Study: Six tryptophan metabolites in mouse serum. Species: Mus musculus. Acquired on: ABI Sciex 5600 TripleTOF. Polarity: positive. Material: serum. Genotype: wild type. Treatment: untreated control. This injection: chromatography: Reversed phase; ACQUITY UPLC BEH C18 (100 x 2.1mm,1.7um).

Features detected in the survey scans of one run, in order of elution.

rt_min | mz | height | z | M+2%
17.46 | 311.1518 | 3.6e3 | - | -
17.46 | 219.2112 | 3.4e3 | - | -
17.62 | 360.3240 | 2.8e3 | - | -
17.66 | 675.6758 | 2.6e3 | 1 | -
17.70 | 338.3422 | 9.4e4 | 1 | 4
17.70 | 603.2931 | 1.5e4 | 1 | -
17.70 | 621.3038 | 1.1e4 | - | -
17.70 | 376.3186 | 2.2e3 | - | -
17.74 | 531.2745 | 7.5e3 | - | -
17.74 | 644.2886 | 3.0e3 | - | -
17.74 | 553.2568 | 2.9e3 | 1 | -
17.78 | 580.4338 | 1.6e4 | 1 | 9
17.78 | 269.2266 | 1.3e4 | 1 | -
17.78 | 286.2299 | 6.3e3 | - | -
17.78 | 548.3011 | 2.9e3 | - | -
17.82 | 313.3218 | 3.2e3 | - | -
17.82 | 579.2931 | 3.0e3 | 1 | -
17.86 | 602.4160 | 2.0e3 | 1 | -
17.90 | 282.2794 | 5.4e3 | - | -
17.94 | 305.2478 | 1.0e5 | 1 | 3
17.94 | 287.2370 | 9.5e3 | 1 | -
17.94 | 643.2851 | 8.5e3 | - | -
17.94 | 361.1671 | 6.6e3 | - | -
17.94 | 349.2116 | 3.6e3 | - | -
17.94 | 363.1637 | 3.2e3 | - | -
17.94 | 343.1949 | 2.6e3 | - | -
17.98 | 622.3074 | 3.9e3 | - | -
18.02 | 597.3025 | 2.2e3 | - | -
18.06 | 552.4026 | 1.4e4 | 1 | -
18.10 | 376.3193 | 9.6e3 | 1 | 5
18.10 | 354.3377 | 4.2e3 | 1 | -
18.18 | 790.5233 | 2.7e3 | - | -
18.30 | 342.2789 | 1.8e4 | 2 | -
18.33 | 659.2877 | 1.1e4 | 1 | -
18.33 | 637.3058 | 9.7e3 | 1 | -
18.33 | 319.1953 | 5.0e3 | 1 | -
18.37 | 701.5599 | 6.2e4 | 1 | 11
18.37 | 263.2375 | 6.0e4 | 1 | 3
18.37 | 723.5421 | 5.9e4 | 1 | 10
18.37 | 337.1681 | 2.8e4 | 1 | 40
18.37 | 245.2269 | 8.3e3 | 1 | -
18.37 | 614.4009 | 6.7e3 | 1 | 21
18.37 | 574.3848 | 6.5e3 | 1 | 25
18.37 | 335.1677 | 5.2e3 | 1 | -
18.37 | 325.2121 | 5.1e3 | 1 | -
18.37 | 335.2200 | 4.7e3 | - | -
18.37 | 543.4795 | 4.1e3 | 1 | -
18.37 | 654.3319 | 2.9e3 | - | -
18.37 | 379.2442 | 2.8e3 | 2 | -
18.37 | 791.5294 | 2.8e3 | 1 | -
18.37 | 279.2323 | 2.5e3 | 1 | -
18.37 | 211.1701 | 2.5e3 | - | -
18.37 | 225.1852 | 2.5e3 | - | -
18.37 | 334.1644 | 2.2e3 | - | -
18.37 | 367.2104 | 2.1e3 | - | -
18.37 | 599.4361 | 2.1e3 | - | -
18.37 | 367.2683 | 2.1e3 | - | -
18.41 | 281.2484 | 1.3e5 | 1 | 3
18.41 | 628.4317 | 7.5e3 | 1 | 12
18.41 | 561.4878 | 4.3e3 | - | -
18.41 | 394.3299 | 3.3e3 | - | -
18.41 | 458.2230 | 2.6e3 | - | -
18.41 | 197.1540 | 2.5e3 | - | -
18.41 | 627.4342 | 2.3e3 | - | -
18.41 | 344.2440 | 2.2e3 | - | -
18.45 | 331.2645 | 5.0e4 | 1 | 5
18.45 | 606.4502 | 1.0e4 | 1 | 19
18.45 | 313.2745 | 7.5e3 | - | -
18.45 | 387.1840 | 3.8e3 | - | -
18.45 | 353.2677 | 3.3e3 | - | -
18.45 | 380.2433 | 3.1e3 | 2 | -
18.45 | 405.3737 | 2.5e3 | 1 | -
18.45 | 370.2574 | 2.3e3 | 2 | -
18.45 | 578.4198 | 2.2e3 | - | -
18.49 | 351.2845 | 2.3e3 | 2 | -
18.49 | 389.1780 | 2.2e3 | - | -
18.53 | 357.3005 | 1.5e4 | 1 | -
18.53 | 339.2901 | 6.3e3 | 1 | -
18.53 | 265.2528 | 2.5e3 | 1 | -
18.57 | 520.3392 | 4.6e3 | 1 | -
18.57 | 522.3534 | 2.5e3 | 1 | -
18.61 | 496.4219 | 2.7e3 | 1 | -
18.65 | 308.2956 | 2.9e3 | 1 | -
18.65 | 452.3957 | 2.4e3 | 1 | -
18.77 | 510.3558 | 2.7e3 | - | -
18.81 | 552.4033 | 1.6e5 | 1 | 7
18.81 | 574.3851 | 3.7e4 | 1 | 7
18.81 | 295.6790 | 3.4e3 | 2 | -
18.93 | 457.3510 | 3.0e3 | 1 | -
19.05 | 408.3097 | 2.9e3 | 1 | -
19.09 | 487.2984 | 2.0e3 | 1 | -
19.17 | 357.3009 | 3.5e4 | 1 | 4
19.17 | 339.2901 | 1.0e4 | 1 | 4
19.17 | 265.2532 | 3.7e3 | 1 | -
19.21 | 379.2829 | 1.2e4 | 1 | -
19.52 | 241.8844 | 5.5e3 | 1 | 8
19.64 | 81.9373 | 3.0e3 | - | -
19.68 | 246.8631 | 3.9e3 | - | -
19.68 | 287.8898 | 2.9e3 | 1 | -
